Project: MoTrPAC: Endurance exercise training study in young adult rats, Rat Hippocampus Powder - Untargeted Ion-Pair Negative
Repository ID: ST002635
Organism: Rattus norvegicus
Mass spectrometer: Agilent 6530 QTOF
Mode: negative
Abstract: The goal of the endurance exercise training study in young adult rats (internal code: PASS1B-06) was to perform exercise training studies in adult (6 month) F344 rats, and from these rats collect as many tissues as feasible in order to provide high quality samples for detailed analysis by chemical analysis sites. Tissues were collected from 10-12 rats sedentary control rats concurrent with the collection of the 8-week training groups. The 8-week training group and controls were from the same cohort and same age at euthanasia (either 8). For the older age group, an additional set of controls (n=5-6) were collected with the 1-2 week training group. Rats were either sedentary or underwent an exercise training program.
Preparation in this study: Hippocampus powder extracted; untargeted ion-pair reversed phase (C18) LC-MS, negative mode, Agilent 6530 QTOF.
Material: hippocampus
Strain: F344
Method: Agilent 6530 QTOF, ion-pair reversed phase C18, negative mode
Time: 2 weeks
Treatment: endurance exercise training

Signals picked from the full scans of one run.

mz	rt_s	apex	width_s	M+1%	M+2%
390.268	936	3.1e3	7	-	-
723.379	936	1.6e3	10	-	-
557.391	936	1.5e3	5	-	-
1049.841	936	1.1e3	8	89	-
660.350	936	9.5e2	10	-	-
312.173	937	1.5e3	34	-	-
811.597	937	1.3e3	43	57	-
339.201	937	1.3e3	29	-	-
870.522	937	1.2e3	10	-	-
842.492	937	1.2e3	10	-	-
512.310	937	1.2e3	5	-	-
914.506	937	1.2e3	31	-	-
957.628	937	1.0e3	7	-	-
788.520	938	4.0e3	5	53	-
601.418	938	4.0e3	6	43	-
629.280	938	2.6e3	7	49	-
130.945	938	1.8e3	8	-	-
873.498	938	1.7e3	6	68	-
1117.539	938	1.6e3	6	77	-
708.400	938	1.3e3	20	-	-
520.312	938	1.3e3	10	-	-
714.258	938	1.2e3	13	-	-
842.482	938	1.2e3	25	-	-
526.302	938	1.2e3	9	-	-
708.308	938	1.1e3	8	-	-
682.392	938	9.5e2	10	-	-
1142.119	939	3.7e3	9	43	-
925.602	939	3.3e3	5	72	-
947.583	939	2.8e3	8	45	-
571.337	939	2.7e3	15	-	-
605.454	939	2.0e3	5	51	-
1032.565	939	1.9e3	6	61	-
495.302	939	1.3e3	8	-	-
711.282	939	1.1e3	8	-	-
736.405	939	1.0e3	14	-	-
634.339	940	3.0e3	11	42	-
568.357	940	2.4e3	8	-	-
279.233	940	2.3e3	4	-	-
494.327	940	1.7e3	13	-	-
361.236	940	1.5e3	7	-	-
364.211	940	1.4e3	9	-	-
650.366	940	1.3e3	10	-	-
496.306	940	1.2e3	27	-	-
921.507	940	1.0e3	14	70	-
868.564	940	9.9e2	19	-	-
567.342	941	3.4e3	6	-	-
826.272	941	9.6e2	10	-	-
739.419	941	9.2e2	13	-	-
998.166	942	2.1e3	6	-	-
939.523	942	1.3e3	41	-	-
438.297	942	1.1e3	7	-	-
719.311	942	1.1e3	6	-	-
918.523	942	9.3e2	13	-	-
564.366	943	2.0e3	8	43	-
953.042	943	1.6e3	18	-	-
947.523	943	1.4e3	24	55	-
472.003	943	1.1e3	54	-	-
480.310	944	3.2e3	6	-	-
627.431	944	1.6e3	5	-	-
921.528	944	1.0e3	7	-	-
409.271	944	1.0e3	6	-	-
905.511	944	9.6e2	11	-	-
543.342	945	3.4e3	10	-	-
952.403	945	2.6e3	7	49	-
912.488	945	1.3e3	28	-	-
565.287	945	1.3e3	5	-	-
628.320	945	9.2e2	18	-	-
805.440	946	3.7e3	6	60	25
540.366	946	2.0e3	9	40	-
923.526	946	1.5e3	22	60	44
965.533	946	1.3e3	26	-	-
666.397	946	1.2e3	11	-	-
481.124	946	1.0e3	23	-	-
974.384	946	1.0e3	7	-	-
798.274	946	9.6e2	11	-	-
840.285	947	2.3e3	8	33	-
671.335	947	1.3e3	7	-	-
868.497	947	1.1e3	23	-	-
920.545	947	1.0e3	30	-	-
844.491	947	1.0e3	26	-	-
929.509	947	9.6e2	23	-	-
415.309	948	2.1e3	7	-	-
757.425	948	1.0e3	6	-	-
756.310	948	9.4e2	6	-	-
930.509	949	1.2e3	47	-	-
1054.348	949	9.8e2	10	79	-
900.517	949	9.5e2	43	-	-
316.921	950	2.0e3	14	-	-
896.491	950	1.1e3	25	89	-
596.356	951	2.7e3	13	52	-
1032.368	951	2.6e3	8	46	24
610.372	951	2.4e3	11	-	-
566.383	951	1.8e3	10	-	-
329.249	951	1.7e3	7	-	-
929.519	951	1.0e3	11	-	-
507.335	951	9.6e2	8	-	-
646.367	951	9.5e2	20	-	-
569.357	952	3.0e3	10	-	-
877.499	952	2.5e3	5	55	-
611.372	952	2.2e3	10	-	-
